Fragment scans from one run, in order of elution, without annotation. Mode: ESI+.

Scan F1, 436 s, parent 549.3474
- 119.955 <19.17>
- 143.086 <21.94>
- 161.059 <18.25>
- 201.798 <16.39>
- 225.072 <35.57>
- 265.064 <26.78>
- 377.191 <23.79>
- 437.211 <36.50>
- 489.321 <89.84>
- 549.340 <100.00>

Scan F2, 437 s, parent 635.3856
- 159.073 <18.75>
- 223.149 <16.48>
- 251.097 <30.96>
- 463.232 <100.00>
- 523.249 <16.48>
- 572.392 <20.46>
- 575.355 <32.67>
- 632.406 <17.61>
- 633.410 <21.59>
- 633.422 <23.29>

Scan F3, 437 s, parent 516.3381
- 147.112 <31.82>
- 175.112 <55.24>
- 202.121 <100.00>
- 203.112 <43.40>
- 248.129 <50.44>
- 266.137 <45.24>
- 344.181 <82.04>
- 404.204 <50.92>
- 456.311 <90.48>
- 457.313 <37.72>

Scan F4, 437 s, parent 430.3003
- 132.983 <20.85>
- 135.928 <23.68>
- 185.085 <20.85>
- 190.158 <23.68>
- 197.991 <22.26>
- 313.296 <23.68>
- 318.167 <100.00>
- 377.439 <21.32>
- 427.311 <30.32>
- 427.353 <23.22>

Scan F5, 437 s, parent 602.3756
- 201.128 <37.49>
- 228.138 <41.52>
- 246.148 <52.41>
- 247.146 <66.50>
- 274.144 <84.21>
- 292.154 <100.00>
- 430.220 <57.66>
- 491.281 <43.92>
- 542.346 <93.92>
- 543.352 <74.59>

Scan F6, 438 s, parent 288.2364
- 171.122 <6.30>
- 174.092 <9.74>
- 226.779 <6.41>
- 230.151 <10.09>
- 232.172 <9.86>
- 258.187 <24.71>
- 263.155 <8.44>
- 272.201 <100.00>
- 273.205 <40.75>
- 274.210 <7.60>

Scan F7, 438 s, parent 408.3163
- 71.020 <56.98>
- 131.085 <51.61>
- 148.109 <100.00>
- 149.095 <81.74>
- 150.090 <54.83>
- 166.126 <51.61>
- 176.113 <51.61>
- 204.097 <78.52>
- 268.145 <58.06>
- 365.255 <62.35>

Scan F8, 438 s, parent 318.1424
- 70.903 <25.00>
- 114.011 <93.75>
- 116.008 <31.74>
- 123.986 <24.52>
- 135.103 <24.52>
- 141.025 <100.00>
- 142.028 <25.49>
- 143.021 <31.74>
- 161.094 <37.50>
- 316.202 <23.56>

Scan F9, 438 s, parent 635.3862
- 251.089 <39.45>
- 269.101 <45.92>
- 403.206 <63.96>
- 461.264 <43.19>
- 463.231 <100.00>
- 572.383 <48.29>
- 575.347 <80.96>
- 576.358 <42.19>
- 632.409 <78.22>
- 633.410 <64.31>

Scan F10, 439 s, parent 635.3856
- 189.088 <36.43>
- 251.089 <44.34>
- 463.231 <89.01>
- 515.324 <27.49>
- 520.275 <28.17>
- 575.355 <90.04>
- 577.362 <37.45>
- 632.407 <33.33>
- 633.402 <71.48>
- 635.377 <100.00>

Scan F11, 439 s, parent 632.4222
- 205.082 <64.16>
- 251.092 <44.80>
- 269.103 <34.42>
- 313.201 <40.09>
- 348.148 <40.58>
- 460.269 <35.38>
- 463.223 <100.00>
- 572.399 <45.75>
- 575.355 <77.83>
- 632.422 <78.32>

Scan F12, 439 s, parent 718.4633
- 352.175 <33.18>
- 431.177 <30.62>
- 434.182 <29.32>
- 489.225 <38.79>
- 546.304 <32.76>
- 547.316 <38.35>
- 656.431 <32.32>
- 657.419 <27.15>
- 658.424 <100.00>
- 716.427 <28.03>

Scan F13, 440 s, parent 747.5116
- 187.072 <22.68>
- 203.098 <20.07>
- 205.088 <31.59>
- 251.087 <83.25>
- 252.097 <21.19>
- 301.215 <20.81>
- 687.483 <37.55>
- 688.507 <23.43>
- 744.545 <23.43>
- 747.502 <100.00>

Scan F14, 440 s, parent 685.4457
- 133.077 <74.59>
- 351.208 <71.66>
- 360.051 <86.54>
- 449.310 <80.56>
- 451.130 <98.48>
- 518.289 <76.11>
- 598.319 <73.13>
- 623.375 <71.66>
- 629.409 <100.00>
- 643.501 <83.55>

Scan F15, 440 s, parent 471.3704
- 228.075 <10.16>
- 250.062 <38.28>
- 251.052 <10.35>
- 306.125 <35.35>
- 360.773 <9.96>
- 362.184 <52.93>
- 363.196 <16.60>
- 469.283 <10.35>
- 469.326 <9.96>
- 471.369 <100.00>

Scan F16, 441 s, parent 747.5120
- 233.087 <18.73>
- 251.094 <61.18>
- 267.162 <17.40>
- 269.099 <19.40>
- 313.211 <16.72>
- 572.405 <20.40>
- 575.359 <35.79>
- 577.358 <23.74>
- 688.488 <32.79>
- 747.505 <100.00>

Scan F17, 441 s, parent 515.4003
- 92.049 <60.45>
- 92.070 <65.12>
- 177.112 <56.95>
- 225.196 <53.50>
- 250.065 <100.00>
- 284.792 <55.81>
- 356.780 <55.81>
- 408.748 <65.12>
- 429.316 <67.44>
- 439.309 <58.13>

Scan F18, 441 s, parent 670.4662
- 178.123 <91.38>
- 198.131 <93.12>
- 200.108 <89.72>
- 238.157 <91.38>
- 310.287 <94.86>
- 343.205 <94.86>
- 379.232 <86.24>
- 551.617 <87.98>
- 638.889 <100.00>
- 668.431 <82.77>

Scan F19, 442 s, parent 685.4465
- 141.067 <7.73>
- 156.096 <7.56>
- 215.054 <7.90>
- 295.157 <8.23>
- 333.228 <9.24>
- 419.249 <9.75>
- 435.288 <12.61>
- 496.295 <9.08>
- 629.416 <11.93>
- 685.437 <100.00>

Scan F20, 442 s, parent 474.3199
- 231.264 <14.40>
- 250.063 <100.00>
- 306.126 <53.76>
- 307.122 <34.08>
- 343.656 <13.57>
- 362.183 <47.66>
- 363.191 <38.50>
- 471.363 <18.84>
- 472.351 <30.47>
- 472.364 <18.01>

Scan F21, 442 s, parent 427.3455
- 129.990 <90.13>
- 258.179 <96.69>
- 272.293 <72.13>
- 275.115 <80.34>
- 295.282 <72.13>
- 306.220 <78.72>
- 320.103 <96.69>
- 321.807 <72.13>
- 361.139 <100.00>
- 380.422 <90.13>

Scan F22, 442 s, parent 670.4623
- 163.113 <9.47>
- 223.095 <8.74>
- 358.007 <8.92>
- 371.244 <10.20>
- 375.319 <9.66>
- 458.311 <12.93>
- 568.359 <9.29>
- 598.372 <10.20>
- 668.472 <9.29>
- 670.453 <100.00>

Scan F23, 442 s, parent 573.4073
- 174.071 <76.31>
- 231.058 <100.00>
- 236.171 <72.88>
- 281.133 <71.19>
- 331.207 <72.88>
- 369.283 <71.19>
- 379.193 <74.62>
- 488.890 <74.62>
- 549.002 <83.06>
- 557.433 <78.00>

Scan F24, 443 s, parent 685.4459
- 103.075 <6.44>
- 272.166 <6.20>
- 289.145 <6.08>
- 291.145 <6.44>
- 321.957 <6.32>
- 379.201 <6.68>
- 459.957 <6.20>
- 463.361 <7.41>
- 568.355 <6.20>
- 685.436 <100.00>

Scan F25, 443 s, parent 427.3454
- 108.956 <76.49>
- 139.039 <100.00>
- 144.061 <74.53>
- 150.068 <76.49>
- 158.966 <72.57>
- 228.118 <88.25>
- 255.140 <84.33>
- 263.040 <86.29>
- 280.093 <76.49>
- 315.296 <78.45>

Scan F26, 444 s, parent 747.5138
- 132.072 <35.71>
- 205.084 <53.26>
- 251.090 <100.00>
- 269.100 <45.47>
- 333.116 <39.63>
- 383.215 <35.08>
- 582.367 <35.71>
- 683.942 <37.02>
- 687.472 <40.92>
- 743.990 <35.08>

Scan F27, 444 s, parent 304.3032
- 132.988 <46.36>
- 168.883 <41.82>
- 177.083 <47.27>
- 201.120 <39.99>
- 212.235 <87.26>
- 213.248 <63.62>
- 231.117 <42.72>
- 259.154 <38.18>
- 287.135 <37.28>
- 304.306 <100.00>

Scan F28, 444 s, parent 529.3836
- 119.093 <70.94>
- 196.119 <98.17>
- 207.137 <80.02>
- 283.193 <74.54>
- 286.185 <92.75>
- 392.019 <74.54>
- 407.209 <78.20>
- 415.168 <76.37>
- 427.348 <100.00>
- 491.336 <72.72>

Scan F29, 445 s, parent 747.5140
- 110.083 <35.03>
- 205.079 <70.07>
- 223.094 <33.33>
- 251.086 <72.90>
- 269.102 <33.33>
- 463.232 <62.70>
- 635.374 <35.60>
- 687.503 <42.38>
- 744.534 <52.54>
- 747.513 <100.00>

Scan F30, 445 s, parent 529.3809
- 141.074 <84.49>
- 175.954 <77.61>
- 244.882 <89.68>
- 336.043 <79.30>
- 402.185 <68.98>
- 444.321 <100.00>
- 485.482 <89.68>
- 508.459 <100.00>
- 513.421 <82.79>
- 527.400 <74.17>

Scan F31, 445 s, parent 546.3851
- 107.967 <59.73>
- 147.118 <57.28>
- 162.091 <59.73>
- 202.095 <62.19>
- 216.115 <67.05>
- 234.075 <71.92>
- 320.908 <68.26>
- 434.135 <52.41>
- 490.353 <100.00>
- 513.232 <58.53>

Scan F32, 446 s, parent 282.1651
- 118.059 <33.47>
- 120.053 <100.00>
- 154.064 <33.91>
- 182.086 <33.06>
- 183.069 <38.62>
- 185.125 <26.17>
- 196.074 <40.77>
- 210.123 <51.95>
- 226.097 <35.62>
- 270.130 <26.17>

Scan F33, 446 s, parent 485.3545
- 52.076 <57.11>
- 153.089 <57.11>
- 177.160 <58.42>
- 184.882 <50.63>
- 232.203 <53.23>
- 290.164 <54.54>
- 371.236 <53.23>
- 373.217 <49.34>
- 382.813 <55.85>
- 483.376 <100.00>

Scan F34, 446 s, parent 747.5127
- 143.090 <22.27>
- 205.084 <26.05>
- 233.087 <57.96>
- 251.086 <100.00>
- 252.099 <28.56>
- 333.105 <22.69>
- 575.359 <33.62>
- 687.476 <22.69>
- 744.535 <31.10>
- 745.536 <25.63>

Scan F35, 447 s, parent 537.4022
- 86.094 <23.93>
- 139.083 <32.06>
- 150.063 <25.37>
- 150.097 <27.27>
- 167.069 <23.93>
- 188.105 <26.78>
- 351.138 <26.78>
- 364.684 <27.27>
- 479.277 <23.93>
- 535.322 <100.00>

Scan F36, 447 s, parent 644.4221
- 152.074 <65.13>
- 228.138 <100.00>
- 255.108 <54.67>
- 268.204 <52.31>
- 305.183 <67.44>
- 472.272 <70.92>
- 532.280 <63.95>
- 584.388 <54.67>
- 641.418 <70.92>
- 642.380 <54.67>

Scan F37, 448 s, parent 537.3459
- 136.116 <71.63>
- 165.061 <81.06>
- 175.107 <71.63>
- 211.058 <100.00>
- 226.150 <72.97>
- 366.290 <72.97>
- 426.785 <75.69>
- 495.385 <79.72>
- 498.286 <93.29>
- 535.327 <83.82>

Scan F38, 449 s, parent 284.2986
- 98.961 <59.84>
- 107.082 <48.06>
- 109.103 <54.90>
- 119.859 <48.06>
- 135.111 <49.03>
- 152.103 <49.03>
- 184.112 <100.00>
- 196.108 <55.91>
- 198.041 <51.99>
- 226.171 <47.07>

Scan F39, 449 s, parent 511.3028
- 119.093 <25.95>
- 151.152 <29.74>
- 223.131 <47.02>
- 225.128 <27.03>
- 229.159 <44.87>
- 275.114 <51.90>
- 292.246 <33.52>
- 358.101 <25.42>
- 479.819 <29.20>
- 511.296 <100.00>

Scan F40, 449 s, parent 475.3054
- 147.117 <24.85>
- 175.017 <15.62>
- 251.046 <100.00>
- 252.050 <12.62>
- 307.110 <58.01>
- 308.117 <24.11>
- 363.175 <12.99>
- 419.225 <11.11>
- 473.347 <19.58>
- 475.312 <14.50>

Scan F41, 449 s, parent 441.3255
- 138.102 <37.26>
- 173.119 <30.71>
- 184.904 <28.10>
- 230.187 <32.69>
- 267.194 <27.44>
- 299.015 <36.60>
- 308.250 <27.44>
- 341.324 <28.76>
- 439.267 <30.71>
- 441.323 <100.00>

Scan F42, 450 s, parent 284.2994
- 71.998 <72.89>
- 145.088 <56.26>
- 158.159 <50.00>
- 181.103 <55.21>
- 184.112 <96.84>
- 199.849 <52.08>
- 212.138 <100.00>
- 218.862 <51.03>
- 228.220 <53.11>
- 238.124 <50.00>

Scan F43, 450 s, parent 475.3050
- 171.125 <7.39>
- 175.016 <10.51>
- 251.047 <100.00>
- 252.052 <21.70>
- 253.045 <10.39>
- 291.889 <7.51>
- 307.109 <50.00>
- 308.109 <14.66>
- 309.112 <10.16>
- 363.170 <26.44>

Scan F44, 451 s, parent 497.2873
- 117.032 <41.05>
- 161.132 <32.84>
- 167.141 <39.57>
- 172.866 <36.58>
- 188.147 <33.59>
- 197.132 <35.08>
- 257.007 <41.81>
- 439.280 <37.33>
- 441.213 <100.00>
- 442.221 <42.56>

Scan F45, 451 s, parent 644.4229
- 148.114 <40.45>
- 194.164 <38.16>
- 226.962 <44.30>
- 279.986 <38.16>
- 298.176 <45.04>
- 344.812 <38.93>
- 371.163 <38.93>
- 391.278 <63.36>
- 472.273 <62.62>
- 584.391 <100.00>

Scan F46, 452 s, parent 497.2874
- 155.088 <14.54>
- 200.190 <16.56>
- 253.067 <14.25>
- 303.107 <15.70>
- 385.183 <13.95>
- 406.302 <14.54>
- 441.215 <62.79>
- 442.219 <22.09>
- 447.452 <16.56>
- 497.280 <100.00>

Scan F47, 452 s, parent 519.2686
- 226.150 <12.47>
- 323.244 <14.06>
- 421.179 <13.38>
- 461.196 <11.79>
- 469.883 <12.93>
- 479.268 <100.00>
- 480.272 <44.00>
- 481.293 <16.33>
- 503.233 <22.46>
- 517.382 <13.61>

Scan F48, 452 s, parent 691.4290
- 109.106 <58.50>
- 175.129 <53.17>
- 234.224 <60.63>
- 389.934 <54.23>
- 447.288 <79.75>
- 519.266 <100.00>
- 520.261 <52.13>
- 622.422 <52.13>
- 633.899 <59.56>
- 689.462 <55.30>

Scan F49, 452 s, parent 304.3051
- 91.052 <11.32>
- 136.981 <9.40>
- 172.113 <10.89>
- 212.235 <28.42>
- 247.192 <10.25>
- 272.204 <15.60>
- 286.216 <33.98>
- 286.251 <11.96>
- 287.225 <21.36>
- 302.248 <100.00>

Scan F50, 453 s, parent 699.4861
- 166.011 <67.10>
- 197.098 <94.74>
- 234.191 <78.98>
- 415.776 <100.00>
- 429.301 <73.65>
- 448.290 <69.73>
- 501.370 <72.35>
- 519.230 <65.80>
- 696.848 <67.10>
- 696.911 <65.80>

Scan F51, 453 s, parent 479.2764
- 66.985 <30.95>
- 144.085 <35.70>
- 154.071 <35.70>
- 211.062 <31.54>
- 251.050 <100.00>
- 251.132 <33.31>
- 252.052 <96.41>
- 307.107 <44.05>
- 308.113 <51.75>
- 392.205 <33.31>

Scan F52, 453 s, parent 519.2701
- 137.009 <11.37>
- 158.094 <12.66>
- 200.218 <12.23>
- 289.091 <11.59>
- 325.118 <11.16>
- 363.168 <15.88>
- 479.268 <100.00>
- 480.273 <28.12>
- 504.311 <12.23>
- 517.358 <12.66>

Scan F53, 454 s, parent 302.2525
- 174.094 <14.36>
- 202.129 <8.75>
- 230.155 <23.60>
- 244.166 <9.08>
- 272.200 <23.10>
- 277.194 <8.91>
- 286.215 <100.00>
- 287.222 <43.57>
- 288.228 <13.70>
- 300.273 <8.75>

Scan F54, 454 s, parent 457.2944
- 98.129 <25.81>
- 117.067 <24.19>
- 282.272 <27.42>
- 289.104 <44.63>
- 331.179 <22.58>
- 345.159 <52.69>
- 401.227 <100.00>
- 402.231 <51.61>
- 438.363 <22.58>
- 455.343 <48.93>

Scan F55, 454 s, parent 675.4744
- 117.093 <72.46>
- 211.106 <72.46>
- 233.171 <100.00>
- 290.134 <85.49>
- 301.163 <68.10>
- 361.219 <69.54>
- 519.226 <85.49>
- 543.825 <91.28>
- 555.148 <65.23>
- 575.323 <68.10>

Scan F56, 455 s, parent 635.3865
- 187.076 <39.50>
- 189.090 <29.88>
- 205.086 <66.85>
- 211.097 <45.58>
- 233.078 <48.10>
- 251.091 <100.00>
- 269.104 <49.61>
- 403.208 <29.88>
- 575.356 <55.71>
- 632.437 <43.04>

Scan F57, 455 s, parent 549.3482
- 121.064 <27.56>
- 151.074 <51.10>
- 179.073 <74.20>
- 185.078 <38.65>
- 197.084 <28.45>
- 207.063 <47.55>
- 225.074 <93.78>
- 437.219 <100.00>
- 439.225 <46.66>
- 489.316 <29.32>

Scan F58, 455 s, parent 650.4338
- 284.148 <86.13>
- 285.149 <44.12>
- 363.215 <42.02>
- 396.272 <100.00>
- 475.287 <38.65>
- 519.265 <42.02>
- 530.389 <44.53>
- 568.424 <53.76>
- 590.400 <96.63>
- 591.402 <56.74>

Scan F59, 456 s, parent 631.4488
- 189.093 <34.66>
- 205.084 <56.97>
- 209.083 <26.70>
- 215.071 <48.23>
- 223.100 <31.49>
- 233.082 <37.87>
- 251.093 <100.00>
- 269.103 <57.78>
- 569.379 <34.66>
- 575.352 <28.69>

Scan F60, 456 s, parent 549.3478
- 133.063 <72.86>
- 151.074 <35.31>
- 161.059 <82.18>
- 179.069 <86.97>
- 185.081 <28.52>
- 189.054 <62.41>
- 207.067 <100.00>
- 208.069 <23.16>
- 225.076 <98.53>
- 489.321 <61.86>

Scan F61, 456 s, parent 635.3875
- 159.081 <25.17>
- 187.072 <28.27>
- 205.085 <35.40>
- 233.079 <49.41>
- 251.090 <100.00>
- 252.092 <22.57>
- 269.108 <33.74>
- 463.232 <23.99>
- 632.426 <44.65>
- 633.423 <28.27>

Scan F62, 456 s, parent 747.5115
- 115.077 <27.37>
- 205.082 <38.77>
- 233.080 <46.26>
- 251.090 <100.00>
- 269.100 <50.15>
- 635.343 <26.39>
- 687.468 <33.54>
- 744.538 <24.11>
- 745.550 <25.07>
- 747.503 <93.80>

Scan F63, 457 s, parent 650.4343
- 165.060 <27.15>
- 177.786 <30.76>
- 396.290 <57.47>
- 475.299 <32.13>
- 519.277 <28.05>
- 590.403 <32.57>
- 591.411 <33.50>
- 647.448 <100.00>
- 648.451 <38.92>
- 650.444 <35.74>

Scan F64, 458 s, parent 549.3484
- 133.066 <56.01>
- 161.059 <100.00>
- 179.070 <63.72>
- 189.054 <34.55>
- 197.080 <24.84>
- 207.065 <49.44>
- 225.077 <82.47>
- 226.079 <30.32>
- 489.318 <54.05>
- 490.321 <22.61>

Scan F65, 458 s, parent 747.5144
- 187.074 <41.28>
- 205.089 <29.20>
- 215.069 <32.23>
- 223.099 <35.23>
- 233.080 <74.51>
- 251.092 <68.80>
- 269.106 <55.37>
- 687.477 <49.34>
- 744.542 <36.91>
- 747.503 <100.00>

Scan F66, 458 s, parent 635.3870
- 205.086 <50.49>
- 251.093 <70.46>
- 269.111 <60.50>
- 325.170 <51.90>
- 460.269 <46.66>
- 575.351 <67.14>
- 632.406 <55.22>
- 632.433 <91.89>
- 633.433 <51.90>
- 635.390 <100.00>

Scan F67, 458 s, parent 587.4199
- 95.052 <8.13>
- 177.094 <7.32>
- 239.126 <8.29>
- 249.922 <7.32>
- 483.782 <7.64>
- 519.263 <14.48>
- 537.042 <8.45>
- 585.045 <7.97>
- 585.391 <10.41>
- 587.413 <100.00>

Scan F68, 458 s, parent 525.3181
- 135.046 <39.14>
- 161.066 <37.71>
- 173.096 <37.71>
- 176.070 <39.14>
- 207.062 <60.18>
- 229.160 <66.68>
- 275.121 <100.00>
- 276.122 <70.32>
- 331.208 <39.86>
- 522.885 <36.98>

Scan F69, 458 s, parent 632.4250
- 205.089 <51.61>
- 209.081 <33.18>
- 233.080 <35.47>
- 244.136 <52.05>
- 248.125 <34.57>
- 251.091 <100.00>
- 325.161 <45.17>
- 461.307 <31.79>
- 572.391 <40.55>
- 632.423 <86.18>

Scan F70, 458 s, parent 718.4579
- 215.150 <55.23>
- 225.077 <53.35>
- 242.155 <68.57>
- 274.156 <56.20>
- 297.118 <54.29>
- 497.265 <82.84>
- 598.381 <66.69>
- 655.423 <59.05>
- 658.426 <54.29>
- 716.454 <100.00>

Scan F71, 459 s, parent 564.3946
- 128.077 <60.39>
- 156.064 <50.98>
- 258.131 <100.00>
- 370.256 <81.85>
- 392.239 <71.82>
- 452.254 <56.36>
- 453.259 <49.67>
- 482.381 <83.22>
- 504.366 <77.85>
- 525.306 <61.07>

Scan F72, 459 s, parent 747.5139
- 150.090 <30.33>
- 169.071 <33.43>
- 223.093 <49.83>
- 233.082 <100.00>
- 251.092 <93.12>
- 269.105 <39.92>
- 403.207 <35.90>
- 515.339 <43.34>
- 687.473 <29.41>
- 744.532 <30.63>

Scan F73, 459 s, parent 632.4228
- 177.090 <50.00>
- 205.086 <100.00>
- 209.082 <37.65>
- 251.096 <39.18>
- 305.167 <40.71>
- 308.151 <39.69>
- 461.269 <38.67>
- 520.295 <34.56>
- 572.387 <60.31>
- 630.397 <47.45>

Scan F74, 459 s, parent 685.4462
- 119.093 <78.46>
- 184.896 <80.01>
- 200.108 <81.55>
- 234.050 <73.83>
- 350.948 <70.79>
- 384.209 <73.83>
- 402.252 <83.05>
- 419.261 <83.05>
- 567.288 <100.00>
- 683.414 <95.41>

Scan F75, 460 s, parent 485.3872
- 106.063 <19.60>
- 129.991 <20.40>
- 196.110 <23.93>
- 244.175 <20.00>
- 285.804 <18.43>
- 305.211 <19.21>
- 324.706 <19.60>
- 391.905 <19.21>
- 461.368 <20.79>
- 485.380 <100.00>

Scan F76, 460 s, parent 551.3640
- 139.076 <39.82>
- 161.061 <36.72>
- 165.060 <54.88>
- 179.068 <75.24>
- 185.076 <100.00>
- 207.066 <79.64>
- 225.073 <76.56>
- 489.318 <63.28>
- 491.337 <62.84>
- 549.345 <79.64>

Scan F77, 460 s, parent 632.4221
- 205.087 <39.92>
- 251.091 <42.48>
- 252.095 <43.95>
- 262.140 <31.49>
- 293.176 <66.65>
- 572.391 <35.16>
- 576.347 <33.33>
- 629.435 <30.76>
- 630.399 <43.95>
- 632.421 <100.00>

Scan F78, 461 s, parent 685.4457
- 169.131 <10.17>
- 169.198 <8.47>
- 246.079 <8.98>
- 249.261 <8.81>
- 299.063 <7.97>
- 381.215 <7.97>
- 601.385 <13.73>
- 683.438 <11.87>
- 683.780 <9.16>
- 685.441 <100.00>

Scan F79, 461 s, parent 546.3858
- 167.077 <38.76>
- 205.045 <48.73>
- 207.066 <39.17>
- 225.073 <77.08>
- 433.240 <33.33>
- 434.245 <64.57>
- 437.212 <42.91>
- 438.204 <34.58>
- 543.391 <100.00>
- 544.371 <57.52>

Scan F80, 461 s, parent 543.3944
- 135.048 <31.74>
- 165.129 <30.69>
- 209.077 <26.46>
- 360.176 <43.38>
- 376.172 <26.46>
- 432.232 <33.86>
- 434.250 <30.15>
- 541.355 <49.19>
- 541.445 <34.40>
- 543.395 <100.00>

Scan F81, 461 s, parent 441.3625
- 107.049 <60.03>
- 109.063 <56.02>
- 110.074 <35.35>
- 157.046 <38.68>
- 175.021 <32.00>
- 181.050 <100.00>
- 241.158 <34.01>
- 242.099 <36.68>
- 399.276 <31.34>
- 431.245 <37.36>

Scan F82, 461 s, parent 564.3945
- 126.093 <85.99>
- 181.105 <78.93>
- 194.114 <82.49>
- 197.079 <82.49>
- 239.151 <100.00>
- 276.798 <82.49>
- 345.181 <87.72>
- 452.268 <84.21>
- 491.265 <94.77>
- 562.855 <82.49>

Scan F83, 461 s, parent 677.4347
- 147.087 <56.45>
- 244.188 <48.51>
- 265.113 <51.46>
- 292.148 <51.46>
- 437.214 <53.47>
- 505.281 <100.00>
- 567.345 <52.49>
- 617.403 <58.40>
- 669.445 <48.51>
- 674.915 <55.47>

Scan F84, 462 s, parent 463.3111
- 65.924 <27.18>
- 95.095 <27.18>
- 96.985 <27.18>
- 109.103 <26.67>
- 141.058 <26.15>
- 186.121 <26.67>
- 193.120 <31.28>
- 351.179 <100.00>
- 352.175 <41.03>
- 366.050 <29.23>

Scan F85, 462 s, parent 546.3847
- 137.062 <54.74>
- 183.064 <73.58>
- 243.081 <43.41>
- 377.188 <57.86>
- 434.248 <40.87>
- 437.214 <48.44>
- 489.314 <42.77>
- 543.387 <42.77>
- 544.370 <62.26>
- 546.379 <100.00>

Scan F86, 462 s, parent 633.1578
- 158.964 <27.39>
- 161.061 <24.35>
- 172.202 <25.22>
- 211.100 <27.39>
- 306.122 <32.18>
- 308.151 <32.62>
- 357.077 <31.74>
- 570.381 <24.78>
- 631.418 <27.39>
- 633.150 <100.00>

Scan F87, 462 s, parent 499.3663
- 105.091 <46.16>
- 131.081 <49.03>
- 153.099 <44.23>
- 159.079 <45.20>
- 217.198 <49.03>
- 223.095 <100.00>
- 275.151 <44.23>
- 331.882 <50.00>
- 333.072 <42.30>
- 496.484 <43.27>

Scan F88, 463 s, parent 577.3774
- 135.930 <20.80>
- 155.066 <24.78>
- 195.069 <21.24>
- 231.064 <23.01>
- 267.129 <21.68>
- 297.201 <20.80>
- 353.122 <24.34>
- 410.178 <22.12>
- 465.244 <23.89>
- 577.369 <100.00>

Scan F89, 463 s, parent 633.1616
- 76.945 <30.89>
- 193.129 <30.37>
- 205.125 <43.99>
- 232.112 <31.41>
- 240.103 <34.56>
- 266.139 <89.55>
- 293.173 <37.19>
- 357.068 <34.04>
- 379.214 <35.59>
- 631.402 <100.00>

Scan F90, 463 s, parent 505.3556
- 100.112 <30.56>
- 203.033 <35.43>
- 212.148 <30.56>
- 264.249 <36.82>
- 279.086 <43.77>
- 343.184 <32.64>
- 391.206 <65.99>
- 391.248 <36.11>
- 393.229 <100.00>
- 503.344 <47.24>

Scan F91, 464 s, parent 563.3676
- 122.100 <19.54>
- 169.085 <28.74>
- 175.150 <21.07>
- 197.078 <33.33>
- 233.929 <21.46>
- 391.216 <20.69>
- 450.290 <22.99>
- 503.332 <27.59>
- 561.373 <29.13>
- 563.369 <100.00>

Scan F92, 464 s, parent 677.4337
- 205.081 <51.48>
- 233.085 <50.87>
- 235.097 <42.49>
- 279.088 <55.08>
- 279.151 <46.70>
- 495.282 <42.49>
- 505.271 <68.23>
- 607.385 <47.31>
- 617.408 <100.00>
- 675.453 <96.96>

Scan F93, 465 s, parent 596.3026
- 283.265 <3.98>
- 309.126 <4.50>
- 311.291 <4.38>
- 323.080 <3.11>
- 343.191 <3.11>
- 441.155 <3.52>
- 441.221 <4.32>
- 497.284 <14.93>
- 498.280 <5.19>
- 596.295 <100.00>

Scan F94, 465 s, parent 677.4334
- 279.080 <25.46>
- 393.161 <34.45>
- 449.212 <26.59>
- 505.279 <100.00>
- 506.294 <31.47>
- 562.316 <54.69>
- 617.401 <65.19>
- 618.396 <24.34>
- 675.470 <53.17>
- 677.430 <73.05>

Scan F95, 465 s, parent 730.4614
- 254.154 <41.75>
- 260.164 <58.68>
- 272.154 <51.18>
- 282.149 <50.79>
- 300.155 <79.95>
- 498.280 <57.89>
- 670.431 <100.00>
- 671.432 <44.08>
- 686.431 <44.08>
- 728.492 <98.42>

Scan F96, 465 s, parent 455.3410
- 168.989 <90.75>
- 179.998 <96.31>
- 214.095 <83.31>
- 225.998 <88.88>
- 339.276 <100.00>
- 344.047 <83.31>
- 345.992 <85.19>
- 374.049 <83.31>
- 388.999 <94.44>
- 392.040 <83.31>

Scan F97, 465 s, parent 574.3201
- 132.871 <31.23>
- 182.893 <34.69>
- 218.041 <31.23>
- 242.981 <87.30>
- 347.126 <31.79>
- 361.135 <36.43>
- 445.190 <51.46>
- 464.263 <45.09>
- 465.246 <59.52>
- 537.313 <100.00>

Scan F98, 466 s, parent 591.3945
- 156.099 <51.68>
- 159.082 <71.90>
- 175.116 <59.56>
- 177.094 <94.35>
- 292.257 <51.68>
- 384.760 <51.68>
- 479.266 <100.00>
- 588.393 <70.81>
- 589.374 <76.41>
- 589.410 <69.67>

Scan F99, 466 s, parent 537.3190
- 121.106 <80.32>
- 123.081 <74.67>
- 147.125 <87.38>
- 181.124 <100.00>
- 197.133 <71.84>
- 240.850 <74.67>
- 252.885 <64.78>
- 268.035 <63.37>
- 282.269 <63.37>
- 497.279 <67.61>

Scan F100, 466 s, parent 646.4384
- 173.054 <30.59>
- 216.098 <31.76>
- 241.107 <36.47>
- 280.153 <61.96>
- 320.147 <51.37>
- 321.153 <32.54>
- 473.251 <30.59>
- 534.306 <63.53>
- 584.389 <36.87>
- 644.417 <100.00>

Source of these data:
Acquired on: maXis
Preparation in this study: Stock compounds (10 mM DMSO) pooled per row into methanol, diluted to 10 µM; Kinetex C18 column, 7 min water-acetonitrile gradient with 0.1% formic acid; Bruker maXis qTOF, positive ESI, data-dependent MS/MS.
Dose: 10 µM
Run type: standard
Extract: methanol
Title: NIH Pharmacologically Active Library
